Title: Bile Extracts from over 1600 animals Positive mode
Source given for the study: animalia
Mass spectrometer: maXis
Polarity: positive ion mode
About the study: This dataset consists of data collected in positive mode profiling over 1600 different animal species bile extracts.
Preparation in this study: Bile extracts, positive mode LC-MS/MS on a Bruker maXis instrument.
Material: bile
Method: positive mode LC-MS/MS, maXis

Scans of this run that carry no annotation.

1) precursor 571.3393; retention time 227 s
104.109 = 0.095; 126.024 = 0.097; 148.003 = 0.094; 184.075 = 0.708; 227.180 = 0.076; 446.332 = 0.228; 448.311 = 0.121; 517.238 = 0.085; 534.220 = 0.074; 552.244 = 0.096; 553.305 = 0.085; 554.232 = 0.098; 568.232 = 0.105; 571.338 = 1.000

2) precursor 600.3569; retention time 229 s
126.026 = 0.084; 143.122 = 0.071; 171.121 = 0.149; 184.080 = 0.129; 185.089 = 0.107; 208.062 = 0.059; 209.135 = 0.063; 226.116 = 0.069; 320.243 = 0.064; 520.313 = 0.114; 520.398 = 1.000; 521.404 = 0.608; 522.410 = 0.111; 598.323 = 0.066

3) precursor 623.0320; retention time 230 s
289.943 = 0.070; 331.955 = 0.109; 351.959 = 0.089; 393.970 = 0.224; 413.977 = 0.132; 415.974 = 0.145; 455.986 = 0.196; 457.986 = 0.064; 475.993 = 0.215; 477.989 = 0.384; 540.006 = 1.000; 541.007 = 0.130; 558.016 = 0.353; 623.031 = 0.933

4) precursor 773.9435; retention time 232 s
337.251 = 0.151; 338.254 = 0.041; 462.266 = 1.000; 463.269 = 0.294; 464.268 = 0.084; 480.276 = 0.433; 481.279 = 0.129; 498.287 = 0.291; 499.290 = 0.088; 516.297 = 0.116

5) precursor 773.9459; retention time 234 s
337.251 = 0.151; 462.265 = 1.000; 463.269 = 0.299; 464.267 = 0.086; 480.276 = 0.417; 481.279 = 0.125; 498.286 = 0.289; 499.290 = 0.089; 516.297 = 0.112

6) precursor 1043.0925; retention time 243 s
462.266 = 0.814; 463.271 = 0.253; 480.278 = 0.680; 481.283 = 0.213; 498.287 = 0.831; 499.292 = 0.260; 516.299 = 0.598; 517.304 = 0.155; 538.281 = 1.000; 539.282 = 0.292; 540.276 = 0.098; 1031.593 = 0.579; 1032.599 = 0.356; 1033.598 = 0.176

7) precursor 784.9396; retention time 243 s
337.254 = 0.184; 462.267 = 1.000; 463.272 = 0.282; 464.263 = 0.082; 480.280 = 0.328; 481.281 = 0.107; 498.282 = 0.186; 502.261 = 0.113; 516.300 = 0.074; 520.268 = 0.205; 521.266 = 0.062; 538.280 = 0.905; 539.281 = 0.326; 540.282 = 0.096

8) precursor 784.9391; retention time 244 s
337.252 = 0.183; 413.266 = 0.110; 462.267 = 0.871; 463.270 = 0.304; 464.263 = 0.090; 480.279 = 0.323; 481.279 = 0.111; 498.293 = 0.190; 499.293 = 0.074; 502.259 = 0.110; 520.270 = 0.235; 538.281 = 1.000; 539.284 = 0.276; 540.280 = 0.095

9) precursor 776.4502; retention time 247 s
337.252 = 0.160; 338.254 = 0.044; 462.266 = 1.000; 463.269 = 0.311; 464.267 = 0.096; 480.276 = 0.389; 481.280 = 0.129; 482.277 = 0.044; 498.287 = 0.246; 499.291 = 0.083; 516.296 = 0.095

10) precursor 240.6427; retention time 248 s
108.013 = 0.099; 126.024 = 1.000; 143.087 = 0.122; 145.105 = 0.102; 157.102 = 0.169; 159.118 = 0.184; 183.119 = 0.152; 185.134 = 0.198; 199.149 = 0.144; 201.164 = 0.112; 211.148 = 0.134; 213.164 = 0.133; 225.167 = 0.098; 237.163 = 0.105

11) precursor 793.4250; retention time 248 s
319.245 = 0.056; 337.251 = 0.109; 338.248 = 0.086; 462.265 = 1.000; 463.264 = 0.372; 464.265 = 0.118; 480.271 = 0.335; 481.280 = 0.086; 498.286 = 0.144; 500.213 = 0.104; 516.303 = 0.046; 518.231 = 0.054; 520.266 = 0.050; 538.281 = 0.134

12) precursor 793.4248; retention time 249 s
337.252 = 0.219; 338.244 = 0.054; 462.266 = 1.000; 463.270 = 0.317; 464.267 = 0.119; 480.278 = 0.370; 481.281 = 0.138; 498.290 = 0.173; 499.286 = 0.086; 500.215 = 0.115; 516.291 = 0.063; 520.269 = 0.086; 538.281 = 0.211; 554.241 = 0.095

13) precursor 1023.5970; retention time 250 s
462.265 = 1.000; 463.267 = 0.244; 464.271 = 0.095; 480.278 = 0.705; 481.278 = 0.194; 482.277 = 0.083; 498.286 = 0.885; 499.291 = 0.257; 500.293 = 0.090; 516.299 = 0.577; 517.305 = 0.203; 1013.571 = 0.081; 1014.596 = 0.086; 1015.601 = 0.083

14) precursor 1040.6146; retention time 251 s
462.266 = 0.723; 463.269 = 0.218; 480.275 = 0.720; 481.280 = 0.255; 482.282 = 0.115; 498.288 = 0.799; 499.291 = 0.223; 516.299 = 0.501; 517.299 = 0.132; 538.282 = 1.000; 539.285 = 0.304; 1031.598 = 0.498; 1032.597 = 0.332; 1033.608 = 0.128

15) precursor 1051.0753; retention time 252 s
462.266 = 0.905; 463.270 = 0.223; 480.278 = 0.696; 481.282 = 0.212; 498.288 = 0.692; 499.288 = 0.328; 516.297 = 0.663; 517.302 = 0.171; 538.284 = 1.000; 539.285 = 0.294; 1031.597 = 0.335; 1032.598 = 0.201; 1033.521 = 0.122; 1033.581 = 0.119

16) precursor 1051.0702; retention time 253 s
337.251 = 0.132; 462.266 = 0.958; 463.262 = 0.298; 480.278 = 0.899; 481.277 = 0.279; 498.294 = 0.885; 499.290 = 0.323; 516.295 = 0.604; 517.298 = 0.191; 538.283 = 1.000; 539.281 = 0.404; 540.284 = 0.123; 1031.597 = 0.353; 1032.606 = 0.232

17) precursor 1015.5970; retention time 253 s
337.250 = 0.163; 338.252 = 0.047; 462.265 = 1.000; 463.268 = 0.315; 464.266 = 0.103; 480.278 = 0.352; 481.273 = 0.111; 482.289 = 0.046; 498.286 = 0.188; 499.285 = 0.058; 516.300 = 0.058

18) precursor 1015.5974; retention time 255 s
337.251 = 0.166; 338.257 = 0.063; 462.266 = 1.000; 463.269 = 0.372; 464.273 = 0.084; 480.277 = 0.400; 481.279 = 0.127; 482.278 = 0.043; 498.286 = 0.243; 499.294 = 0.086; 516.294 = 0.070

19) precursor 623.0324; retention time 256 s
289.943 = 0.071; 331.952 = 0.125; 351.962 = 0.088; 393.969 = 0.244; 413.977 = 0.153; 415.970 = 0.139; 455.987 = 0.196; 457.984 = 0.076; 475.994 = 0.240; 477.990 = 0.403; 540.006 = 1.000; 541.008 = 0.124; 558.017 = 0.354; 623.032 = 0.954

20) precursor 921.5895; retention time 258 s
337.251 = 0.177; 353.247 = 0.112; 370.271 = 0.047; 388.287 = 0.067; 389.270 = 0.080; 406.293 = 0.500; 407.299 = 0.158; 462.266 = 1.000; 463.270 = 0.311; 464.267 = 0.088; 480.276 = 0.319; 481.278 = 0.087; 498.286 = 0.163; 499.294 = 0.062

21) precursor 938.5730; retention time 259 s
337.252 = 0.199; 462.156 = 0.047; 462.268 = 1.000; 463.269 = 0.316; 464.239 = 0.043; 464.274 = 0.057; 480.276 = 0.347; 481.284 = 0.112; 498.286 = 0.159; 499.293 = 0.056; 516.294 = 0.049

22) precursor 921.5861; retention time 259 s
337.249 = 0.199; 353.248 = 0.061; 388.274 = 0.045; 389.261 = 0.047; 406.287 = 0.201; 462.267 = 1.000; 463.270 = 0.320; 464.270 = 0.129; 480.272 = 0.290; 481.282 = 0.134; 482.276 = 0.048; 498.283 = 0.173; 499.291 = 0.043; 516.305 = 0.068

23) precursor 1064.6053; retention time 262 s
337.252 = 0.183; 462.266 = 1.000; 463.268 = 0.416; 464.263 = 0.142; 480.279 = 0.565; 481.278 = 0.202; 482.284 = 0.072; 498.287 = 0.430; 499.294 = 0.144; 516.299 = 0.145; 517.305 = 0.107; 520.273 = 0.082; 538.281 = 0.139; 539.274 = 0.080

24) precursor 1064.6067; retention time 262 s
337.255 = 0.137; 462.268 = 1.000; 463.269 = 0.355; 464.257 = 0.083; 480.276 = 0.537; 481.282 = 0.174; 482.276 = 0.054; 498.285 = 0.405; 499.285 = 0.111; 516.232 = 0.040; 516.296 = 0.129; 517.300 = 0.074; 538.283 = 0.100; 984.663 = 0.043

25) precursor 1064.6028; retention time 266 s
319.242 = 0.048; 337.247 = 0.112; 462.266 = 1.000; 463.271 = 0.282; 464.261 = 0.051; 480.277 = 0.484; 481.284 = 0.130; 482.279 = 0.064; 498.288 = 0.426; 499.292 = 0.110; 516.243 = 0.058; 516.297 = 0.203; 517.307 = 0.047; 538.271 = 0.084

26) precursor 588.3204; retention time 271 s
126.025 = 0.302; 184.074 = 0.506; 199.150 = 0.369; 208.067 = 0.278; 209.135 = 0.152; 211.151 = 0.149; 213.165 = 0.249; 227.144 = 0.324; 227.177 = 0.172; 319.243 = 0.348; 337.251 = 1.000; 338.256 = 0.198; 462.264 = 0.933; 463.273 = 0.187

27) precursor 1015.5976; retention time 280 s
337.252 = 0.141; 462.265 = 0.805; 463.268 = 0.242; 464.282 = 1.000; 465.284 = 0.322; 466.280 = 0.086; 480.276 = 0.386; 481.278 = 0.111; 482.293 = 0.151; 486.263 = 0.089; 498.286 = 0.217; 504.277 = 0.087; 522.287 = 0.214; 523.292 = 0.082

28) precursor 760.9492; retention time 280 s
462.263 = 0.125; 464.280 = 1.000; 465.284 = 0.230; 466.283 = 0.087; 480.282 = 0.074; 482.292 = 0.109; 483.301 = 0.049; 486.263 = 0.171; 487.266 = 0.056; 504.270 = 0.201; 505.275 = 0.064; 522.285 = 0.494; 523.292 = 0.156; 524.281 = 0.043

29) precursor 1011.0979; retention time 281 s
462.264 = 0.290; 463.274 = 0.076; 464.282 = 1.000; 465.286 = 0.338; 466.285 = 0.113; 480.277 = 0.269; 482.291 = 0.458; 483.295 = 0.136; 498.290 = 0.304; 500.303 = 0.208; 516.299 = 0.168; 522.285 = 0.649; 523.294 = 0.213; 999.609 = 0.076

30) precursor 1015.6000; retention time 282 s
337.253 = 0.149; 462.266 = 1.000; 463.271 = 0.287; 464.280 = 0.872; 465.281 = 0.313; 466.280 = 0.094; 480.276 = 0.369; 481.283 = 0.105; 482.290 = 0.141; 498.290 = 0.204; 499.296 = 0.060; 516.294 = 0.071; 522.284 = 0.163; 523.292 = 0.085

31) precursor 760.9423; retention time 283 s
184.074 = 0.072; 462.271 = 0.169; 463.262 = 0.050; 464.280 = 1.000; 465.199 = 0.044; 465.286 = 0.283; 466.279 = 0.086; 480.264 = 0.056; 482.290 = 0.150; 483.301 = 0.050; 486.264 = 0.123; 504.268 = 0.091; 522.285 = 0.254; 523.284 = 0.092

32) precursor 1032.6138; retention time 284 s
399.326 = 0.080; 417.335 = 0.095; 464.281 = 1.000; 465.284 = 0.293; 466.283 = 0.078; 482.292 = 0.236; 483.295 = 0.072; 500.304 = 0.167

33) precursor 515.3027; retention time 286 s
126.023 = 0.143; 145.103 = 0.148; 159.119 = 0.133; 184.074 = 0.375; 199.149 = 0.143; 208.065 = 0.156; 213.164 = 0.220; 215.179 = 0.154; 253.197 = 0.145; 337.247 = 0.160; 399.324 = 1.000; 400.327 = 0.309; 417.335 = 0.235; 462.265 = 0.193

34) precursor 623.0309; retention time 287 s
289.942 = 0.066; 331.952 = 0.115; 351.959 = 0.087; 393.968 = 0.215; 413.977 = 0.152; 415.973 = 0.149; 455.986 = 0.197; 457.981 = 0.059; 475.993 = 0.226; 477.989 = 0.383; 540.006 = 1.000; 541.006 = 0.122; 558.016 = 0.344; 623.032 = 0.990

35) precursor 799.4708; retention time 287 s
399.324 = 0.458; 400.327 = 0.166; 417.336 = 1.000; 418.338 = 0.324; 419.343 = 0.049; 435.345 = 0.058; 479.279 = 0.158; 480.283 = 0.067; 497.289 = 0.288; 498.294 = 0.108

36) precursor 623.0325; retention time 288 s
289.943 = 0.071; 331.955 = 0.135; 351.959 = 0.094; 393.970 = 0.226; 413.975 = 0.142; 415.972 = 0.148; 455.988 = 0.202; 457.982 = 0.072; 475.994 = 0.238; 477.989 = 0.392; 540.006 = 1.000; 541.009 = 0.114; 558.016 = 0.366; 623.031 = 0.946

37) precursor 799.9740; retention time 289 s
381.309 = 0.080; 399.324 = 0.617; 400.329 = 0.196; 417.335 = 1.000; 418.339 = 0.328; 419.338 = 0.041; 435.347 = 0.059; 475.339 = 0.056; 479.281 = 0.300; 480.280 = 0.088; 497.291 = 0.638; 498.295 = 0.213; 499.297 = 0.094; 515.303 = 0.049

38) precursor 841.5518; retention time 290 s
255.211 = 0.351; 256.212 = 0.074; 273.218 = 0.179; 381.316 = 0.178; 382.320 = 0.048; 399.324 = 0.827; 400.326 = 0.242; 417.335 = 1.000; 418.340 = 0.290; 461.262 = 0.050; 479.282 = 0.222; 480.283 = 0.103; 497.293 = 0.507; 498.296 = 0.132

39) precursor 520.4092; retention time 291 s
148.005 = 0.038; 470.371 = 0.051; 488.383 = 0.692; 489.386 = 0.220; 490.389 = 0.035; 520.409 = 1.000

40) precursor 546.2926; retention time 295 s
104.107 = 0.124; 184.074 = 1.000; 185.080 = 0.076; 399.321 = 0.072; 489.258 = 0.042; 544.272 = 0.045; 546.297 = 0.129

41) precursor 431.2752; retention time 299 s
105.074 = 0.057; 136.063 = 0.265; 147.118 = 0.063; 159.114 = 0.043; 161.136 = 0.060; 163.144 = 0.054; 171.116 = 0.045; 173.133 = 0.044; 184.073 = 0.149; 255.217 = 0.046; 271.211 = 0.069; 411.230 = 0.046; 429.271 = 0.071; 431.275 = 1.000

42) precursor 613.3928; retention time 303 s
109.098 = 0.057; 184.074 = 0.614; 185.080 = 0.061; 215.183 = 0.069; 227.189 = 0.065; 255.210 = 0.089; 257.211 = 0.063; 283.235 = 0.068; 365.320 = 1.000; 366.322 = 0.367; 367.315 = 0.059; 383.300 = 0.172; 383.332 = 0.511; 384.338 = 0.141

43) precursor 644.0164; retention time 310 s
184.073 = 1.000; 185.073 = 0.101; 206.147 = 0.099; 241.195 = 0.094; 293.164 = 0.098; 295.173 = 0.104; 335.122 = 0.131; 471.167 = 0.102; 501.208 = 0.083; 536.201 = 0.080; 550.188 = 0.081; 550.265 = 0.123; 554.255 = 0.129; 612.400 = 0.126

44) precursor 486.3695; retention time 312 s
122.074 = 0.238; 184.073 = 0.471; 213.169 = 0.181; 413.304 = 0.402; 414.310 = 0.217; 427.320 = 0.701; 431.321 = 0.193; 432.336 = 1.000; 433.338 = 0.233; 450.358 = 0.596; 451.349 = 0.291; 468.347 = 0.270; 471.303 = 0.588; 486.362 = 0.265

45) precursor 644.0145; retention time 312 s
123.118 = 0.074; 173.136 = 0.074; 184.034 = 0.122; 184.075 = 1.000; 185.076 = 0.122; 196.094 = 0.061; 201.160 = 0.096; 264.046 = 0.069; 335.237 = 0.065; 339.263 = 0.082; 391.160 = 0.072; 431.287 = 0.083; 554.246 = 0.185; 555.246 = 0.119

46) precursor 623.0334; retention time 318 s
184.073 = 0.093; 289.945 = 0.066; 331.953 = 0.124; 351.957 = 0.090; 393.969 = 0.228; 413.977 = 0.125; 415.969 = 0.136; 455.985 = 0.209; 475.994 = 0.196; 477.990 = 0.373; 540.007 = 1.000; 541.009 = 0.121; 558.019 = 0.335; 623.033 = 0.944

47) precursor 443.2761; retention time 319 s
111.082 = 0.065; 124.048 = 0.087; 125.003 = 0.105; 147.115 = 0.070; 169.078 = 0.075; 184.072 = 0.620; 191.186 = 0.083; 253.199 = 0.078; 303.189 = 0.067; 312.220 = 0.085; 315.166 = 0.074; 441.223 = 0.068; 441.268 = 0.098; 443.279 = 1.000

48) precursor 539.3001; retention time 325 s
104.110 = 0.050; 184.074 = 0.412; 185.078 = 0.046; 441.333 = 0.664; 442.337 = 0.164; 459.342 = 1.000; 460.346 = 0.318; 461.351 = 0.046

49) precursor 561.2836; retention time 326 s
104.108 = 0.349; 125.003 = 0.066; 142.939 = 1.000; 184.074 = 0.526; 185.082 = 0.084; 441.326 = 0.062; 561.283 = 0.709

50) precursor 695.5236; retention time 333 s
184.074 = 0.094; 359.254 = 1.000; 360.258 = 0.235; 377.265 = 0.238

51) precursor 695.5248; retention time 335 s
184.074 = 1.000; 185.082 = 0.094; 319.244 = 0.041; 339.255 = 0.041; 359.209 = 0.051; 359.257 = 0.152; 360.256 = 0.056; 369.285 = 0.135; 370.278 = 0.125; 371.288 = 0.056; 387.255 = 0.050; 442.281 = 0.092; 445.283 = 0.063; 446.289 = 0.054

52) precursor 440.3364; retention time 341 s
147.121 = 0.087; 161.135 = 0.090; 184.073 = 0.328; 185.077 = 0.085; 185.124 = 0.081; 199.146 = 0.093; 213.163 = 0.148; 227.145 = 0.175; 227.186 = 0.178; 337.260 = 0.149; 369.279 = 1.000; 370.261 = 0.136; 370.285 = 0.275; 387.296 = 0.082

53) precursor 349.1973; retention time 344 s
131.083 = 0.072; 134.101 = 0.059; 145.102 = 0.111; 149.105 = 0.064; 184.074 = 0.211; 194.128 = 0.068; 227.184 = 0.060; 239.175 = 0.079; 249.137 = 0.075; 254.202 = 0.139; 318.258 = 0.059; 331.217 = 0.239; 332.225 = 0.098; 349.197 = 1.000

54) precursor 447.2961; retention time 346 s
135.115 = 0.070; 137.047 = 1.000; 138.049 = 0.087; 161.131 = 0.041; 184.073 = 0.265; 415.265 = 0.094; 445.250 = 0.098; 445.291 = 0.277

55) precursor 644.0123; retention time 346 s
184.073 = 1.000; 185.073 = 0.062; 302.203 = 0.076; 337.265 = 0.080; 339.261 = 0.064; 339.293 = 0.083; 349.208 = 0.063; 393.185 = 0.063; 445.307 = 0.060; 554.245 = 0.136; 608.348 = 0.060; 641.371 = 0.100; 642.490 = 0.063; 644.010 = 0.333

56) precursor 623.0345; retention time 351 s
184.075 = 0.320; 289.943 = 0.093; 331.954 = 0.118; 351.962 = 0.101; 393.971 = 0.216; 413.977 = 0.164; 415.968 = 0.118; 455.987 = 0.201; 475.995 = 0.209; 477.986 = 0.376; 540.005 = 1.000; 541.008 = 0.127; 558.018 = 0.368; 623.032 = 0.921

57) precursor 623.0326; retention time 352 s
184.074 = 0.280; 331.954 = 0.144; 393.973 = 0.241; 413.978 = 0.167; 415.972 = 0.182; 455.987 = 0.208; 457.983 = 0.075; 475.992 = 0.266; 477.987 = 0.429; 478.985 = 0.082; 540.008 = 0.961; 541.010 = 0.126; 558.017 = 0.355; 623.032 = 1.000

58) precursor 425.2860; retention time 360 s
119.089 = 0.033; 120.081 = 0.025; 131.080 = 0.024; 184.073 = 0.240; 185.073 = 0.030; 185.133 = 0.035; 187.090 = 0.029; 210.146 = 0.036; 239.153 = 0.024; 302.146 = 0.024; 351.260 = 0.030; 367.239 = 0.026; 423.292 = 0.027; 425.288 = 1.000

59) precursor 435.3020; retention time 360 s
135.121 = 0.255; 145.104 = 0.758; 147.118 = 0.268; 159.116 = 0.534; 161.133 = 0.253; 173.132 = 0.249; 184.075 = 1.000; 199.147 = 0.450; 213.164 = 0.434; 227.182 = 0.469; 241.196 = 0.395; 266.283 = 0.343; 309.195 = 0.251; 417.292 = 0.942

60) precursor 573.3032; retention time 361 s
104.109 = 0.042; 155.011 = 0.185; 173.020 = 0.051; 184.075 = 0.324; 185.080 = 0.046; 313.209 = 0.071; 313.273 = 1.000; 314.279 = 0.274; 315.268 = 0.062; 445.270 = 0.101

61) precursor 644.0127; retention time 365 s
184.074 = 1.000; 185.074 = 0.095; 187.088 = 0.064; 335.123 = 0.103; 337.246 = 0.085; 341.300 = 0.088; 463.302 = 0.139; 464.289 = 0.095; 587.251 = 0.121; 587.297 = 0.091; 641.343 = 0.078; 642.371 = 0.073; 642.461 = 0.110; 644.012 = 0.212

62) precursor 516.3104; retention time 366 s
104.109 = 0.705; 125.002 = 0.239; 126.022 = 0.082; 146.981 = 0.084; 184.074 = 1.000; 208.066 = 0.123; 213.166 = 0.071; 227.145 = 0.092; 313.272 = 0.097; 319.241 = 0.094; 337.253 = 0.297; 338.254 = 0.069; 459.246 = 0.245; 462.264 = 0.224

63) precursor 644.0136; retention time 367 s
104.111 = 0.064; 146.984 = 0.065; 184.051 = 0.192; 184.076 = 1.000; 185.084 = 0.109; 341.289 = 0.119; 347.210 = 0.091; 349.201 = 0.090; 352.236 = 0.066; 463.300 = 0.205; 464.312 = 0.081; 587.305 = 0.154; 641.323 = 0.066; 642.435 = 0.060

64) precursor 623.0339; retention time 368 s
184.074 = 0.573; 289.942 = 0.079; 331.950 = 0.111; 351.957 = 0.081; 393.972 = 0.217; 413.979 = 0.132; 415.975 = 0.125; 455.988 = 0.215; 475.997 = 0.234; 477.992 = 0.375; 540.006 = 1.000; 541.010 = 0.091; 558.019 = 0.346; 623.032 = 0.837

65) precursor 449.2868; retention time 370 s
95.089 = 0.042; 125.001 = 0.080; 149.131 = 0.045; 184.072 = 0.344; 185.057 = 0.051; 238.120 = 0.047; 262.148 = 0.048; 331.190 = 0.043; 369.218 = 0.045; 413.212 = 0.049; 413.242 = 0.048; 419.188 = 0.055; 429.315 = 0.048; 449.288 = 1.000

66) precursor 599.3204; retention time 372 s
155.013 = 0.094; 184.073 = 1.000; 265.251 = 0.050; 339.287 = 0.608; 340.289 = 0.125

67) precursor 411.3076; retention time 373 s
109.103 = 0.116; 122.112 = 0.064; 133.101 = 0.117; 141.073 = 0.086; 171.087 = 0.080; 184.077 = 0.578; 189.161 = 0.073; 207.181 = 0.075; 263.238 = 0.084; 284.215 = 0.070; 311.226 = 0.061; 350.283 = 0.063; 409.286 = 0.091; 411.306 = 1.000

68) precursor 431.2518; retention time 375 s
125.001 = 0.072; 145.105 = 0.084; 180.038 = 0.088; 184.077 = 0.710; 185.074 = 0.149; 221.162 = 0.075; 251.181 = 0.074; 257.190 = 0.076; 293.211 = 0.123; 302.164 = 0.074; 337.212 = 0.099; 395.278 = 1.000; 396.281 = 0.277; 413.310 = 0.070

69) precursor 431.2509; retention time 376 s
109.100 = 0.085; 119.090 = 0.069; 124.999 = 0.052; 145.101 = 0.049; 147.122 = 0.072; 184.075 = 0.649; 185.075 = 0.072; 221.147 = 0.049; 238.185 = 0.070; 319.193 = 0.049; 337.210 = 0.112; 395.272 = 1.000; 396.271 = 0.149; 397.282 = 0.075

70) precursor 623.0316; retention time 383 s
184.074 = 1.000; 289.943 = 0.071; 331.955 = 0.113; 351.960 = 0.098; 393.968 = 0.220; 413.980 = 0.124; 415.973 = 0.158; 455.986 = 0.257; 475.993 = 0.267; 477.991 = 0.407; 540.005 = 0.954; 541.009 = 0.137; 558.011 = 0.360; 623.032 = 0.902

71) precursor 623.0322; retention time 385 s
184.074 = 1.000; 185.079 = 0.055; 331.955 = 0.045; 351.955 = 0.047; 393.971 = 0.118; 413.977 = 0.084; 415.973 = 0.068; 455.985 = 0.085; 475.995 = 0.110; 477.990 = 0.204; 540.006 = 0.486; 541.015 = 0.062; 558.018 = 0.156; 623.033 = 0.530

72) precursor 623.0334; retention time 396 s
184.074 = 0.214; 289.943 = 0.071; 331.954 = 0.122; 351.959 = 0.091; 393.967 = 0.216; 413.977 = 0.148; 415.975 = 0.139; 455.988 = 0.180; 475.990 = 0.200; 477.988 = 0.333; 540.006 = 1.000; 541.010 = 0.101; 558.014 = 0.327; 623.031 = 0.835

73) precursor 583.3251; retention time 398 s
97.107 = 0.044; 98.987 = 0.134; 123.114 = 0.081; 142.171 = 0.040; 155.013 = 1.000; 184.074 = 0.284; 268.269 = 0.064; 317.066 = 0.059; 341.302 = 0.380; 342.306 = 0.078; 422.282 = 0.049; 429.320 = 0.046; 581.341 = 0.045; 583.328 = 0.043

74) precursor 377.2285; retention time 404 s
110.071 = 0.039; 159.107 = 0.041; 164.101 = 0.045; 184.067 = 0.117; 205.091 = 0.038; 244.950 = 0.046; 245.104 = 0.049; 307.203 = 0.038; 318.227 = 0.046; 375.253 = 0.042; 375.374 = 0.056; 377.224 = 1.000

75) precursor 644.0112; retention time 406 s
104.109 = 0.082; 146.981 = 0.091; 153.090 = 0.094; 184.073 = 1.000; 185.072 = 0.114; 280.187 = 0.078; 286.983 = 0.100; 317.202 = 0.081; 321.236 = 0.104; 367.280 = 0.143; 383.314 = 0.078; 465.232 = 0.161; 587.360 = 0.081; 642.484 = 0.100

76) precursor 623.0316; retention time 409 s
184.073 = 0.150; 331.953 = 0.143; 351.959 = 0.104; 393.972 = 0.233; 413.978 = 0.163; 415.969 = 0.165; 455.987 = 0.241; 457.979 = 0.090; 475.992 = 0.239; 477.988 = 0.407; 540.006 = 1.000; 541.009 = 0.141; 558.017 = 0.367; 623.033 = 0.877

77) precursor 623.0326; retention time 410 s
184.074 = 0.180; 289.948 = 0.084; 331.952 = 0.149; 351.960 = 0.113; 393.970 = 0.300; 413.979 = 0.153; 415.970 = 0.131; 455.987 = 0.222; 475.994 = 0.224; 477.988 = 0.463; 540.006 = 0.966; 541.006 = 0.109; 558.013 = 0.337; 623.032 = 1.000

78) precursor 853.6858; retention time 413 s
146.980 = 0.130; 184.075 = 1.000; 185.079 = 0.125; 549.428 = 0.058; 560.266 = 0.060; 668.469 = 0.069; 670.523 = 0.102; 670.608 = 0.391; 671.497 = 0.059; 671.623 = 0.146; 794.601 = 0.171; 795.611 = 0.065; 851.510 = 0.082; 853.694 = 0.166

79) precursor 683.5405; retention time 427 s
184.075 = 0.607; 185.073 = 0.062; 321.230 = 0.042; 351.246 = 0.053; 353.263 = 1.000; 354.266 = 0.274; 365.263 = 0.055; 622.031 = 0.051

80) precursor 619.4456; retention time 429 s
184.073 = 0.845; 331.951 = 0.116; 351.959 = 0.065; 353.957 = 0.079; 393.972 = 0.259; 413.975 = 0.146; 415.971 = 0.138; 455.981 = 0.155; 457.981 = 0.069; 475.998 = 0.266; 477.989 = 0.472; 540.006 = 1.000; 541.012 = 0.090; 558.018 = 0.426

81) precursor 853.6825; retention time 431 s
125.008 = 0.047; 146.977 = 0.112; 184.075 = 1.000; 185.074 = 0.076; 670.598 = 0.281; 671.615 = 0.120; 794.500 = 0.047; 794.600 = 0.164; 795.617 = 0.091; 853.688 = 0.161

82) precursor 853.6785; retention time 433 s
146.983 = 0.288; 184.073 = 1.000; 185.074 = 0.100; 379.273 = 0.111; 670.445 = 0.064; 670.614 = 0.405; 671.615 = 0.275; 794.482 = 0.062; 794.604 = 0.289; 795.557 = 0.069; 795.604 = 0.187; 796.633 = 0.060; 850.517 = 0.061; 853.688 = 0.158

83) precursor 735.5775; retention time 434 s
184.074 = 1.000; 185.074 = 0.070; 379.281 = 0.583; 380.287 = 0.163

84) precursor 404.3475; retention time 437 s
95.088 = 0.061; 118.078 = 0.063; 124.997 = 0.161; 136.075 = 0.063; 145.107 = 0.114; 149.129 = 0.079; 159.124 = 0.093; 184.073 = 1.000; 215.182 = 0.071; 264.270 = 0.187; 317.301 = 0.073; 385.345 = 0.080; 386.356 = 0.067; 404.353 = 0.149

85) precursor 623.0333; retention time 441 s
184.075 = 0.069; 331.950 = 0.130; 351.958 = 0.107; 393.975 = 0.212; 413.974 = 0.165; 415.971 = 0.160; 455.987 = 0.181; 457.985 = 0.082; 475.994 = 0.234; 477.990 = 0.421; 540.007 = 1.000; 541.010 = 0.129; 558.016 = 0.385; 623.033 = 0.931

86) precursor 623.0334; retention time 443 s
184.074 = 0.081; 331.950 = 0.105; 351.961 = 0.099; 393.970 = 0.187; 413.979 = 0.164; 415.971 = 0.174; 455.984 = 0.179; 457.984 = 0.063; 475.991 = 0.239; 477.991 = 0.364; 540.006 = 0.969; 541.008 = 0.153; 558.015 = 0.321; 623.032 = 1.000

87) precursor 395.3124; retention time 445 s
125.002 = 0.039; 147.121 = 0.028; 175.149 = 0.028; 184.021 = 0.029; 184.067 = 0.205; 236.240 = 0.034; 264.267 = 0.036; 337.275 = 0.031; 393.213 = 0.038; 395.310 = 1.000

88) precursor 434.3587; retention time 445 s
115.082 = 0.024; 123.117 = 0.030; 125.003 = 0.045; 137.039 = 0.028; 159.105 = 0.034; 172.990 = 0.031; 184.076 = 0.113; 185.077 = 0.041; 218.989 = 0.025; 234.993 = 0.030; 268.089 = 0.024; 402.340 = 0.033; 432.326 = 0.028; 434.359 = 1.000

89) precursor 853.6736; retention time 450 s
146.980 = 0.139; 184.074 = 1.000; 185.074 = 0.044; 301.211 = 0.044; 670.474 = 0.041; 670.608 = 0.507; 671.610 = 0.146; 672.611 = 0.052; 794.548 = 0.087; 794.605 = 0.396; 795.609 = 0.155; 796.606 = 0.060; 853.670 = 0.211

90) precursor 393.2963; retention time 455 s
98.986 = 0.102; 102.056 = 0.061; 107.088 = 0.057; 164.116 = 0.058; 175.075 = 0.054; 184.073 = 0.536; 236.233 = 0.123; 250.235 = 0.054; 264.281 = 0.095; 335.252 = 0.078; 391.242 = 0.054; 393.293 = 1.000

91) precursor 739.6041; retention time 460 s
184.074 = 0.623; 313.272 = 0.040; 379.260 = 0.041; 381.209 = 0.042; 381.295 = 1.000; 382.260 = 0.109; 382.299 = 0.330; 736.493 = 0.042
